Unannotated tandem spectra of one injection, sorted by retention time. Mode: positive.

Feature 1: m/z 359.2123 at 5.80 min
133.0741 999
145.0747 756
147.0902 573
157.0764 515
159.0925 785
171.0952 537
183.0951 691
197.1125 576
243.1212 724
253.1792 857

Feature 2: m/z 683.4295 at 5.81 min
321.1715 105
323.1883 111
325.2031 999
326.2060 200
359.1805 160
381.1959 472
382.1983 113
383.2112 548
396.1609 103
397.1570 145

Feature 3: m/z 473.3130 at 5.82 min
189.0826 38
313.1885 49
322.1944 999
322.6961 486
323.1977 119
331.2000 374
331.7017 178
332.2034 40
341.1692 70
359.1803 117

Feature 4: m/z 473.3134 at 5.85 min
314.1967 506
314.6983 202
322.1942 999
322.6963 441
323.1982 150
331.2001 410
331.7014 152
341.1691 147
343.1831 105
359.1806 243

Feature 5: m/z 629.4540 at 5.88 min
325.2030 999
326.2064 235
327.2185 341
328.2227 64

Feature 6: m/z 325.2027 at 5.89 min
91.0214 57
93.0368 76
107.0554 63
119.0549 58
121.0714 61
131.0596 68
161.1103 67
189.0834 54
282.3032 99
325.2022 999

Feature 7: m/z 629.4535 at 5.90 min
325.2029 490
326.2067 112
327.2186 999
328.2220 168

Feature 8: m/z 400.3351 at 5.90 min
81.0349 73
84.9938 999
85.9986 56
144.0756 180
171.0889 47
283.2440 48
341.2003 100
341.2600 174
342.2567 56
400.3351 740

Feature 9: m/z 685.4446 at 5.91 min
323.1866 90
325.2027 84
327.2182 127
381.1962 101
382.1988 31
383.2114 999
384.2147 223
385.2223 39

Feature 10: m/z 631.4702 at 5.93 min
325.2029 478
326.2065 110
327.2185 999
328.2222 226
329.2291 35

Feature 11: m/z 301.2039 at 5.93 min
93.0368 659
105.0386 820
107.0546 999
119.0561 966
121.0723 781
133.0737 755
135.0898 524
145.0750 605
147.0906 526
159.0924 618

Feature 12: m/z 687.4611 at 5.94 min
323.1872 229
324.1911 63
325.2021 195
326.2070 44
327.2185 157
328.2222 34
381.1961 30
383.2113 999
384.2148 262
385.2200 36

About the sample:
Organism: Sarcophyton glaucum
Acquired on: maXis
Preparation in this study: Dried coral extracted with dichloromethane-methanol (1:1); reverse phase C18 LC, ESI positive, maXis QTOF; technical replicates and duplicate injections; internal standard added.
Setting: West Channel
Method: C18 reverse phase, ESI positive, maXis
Extract: dichloromethane-methanol (1:1)
Material: soft coral crude extract
Strain: S. glaucum clade F
Latitude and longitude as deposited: 7.54 N, 134.47 E
Title: Sarcophyton coral samples from Palau
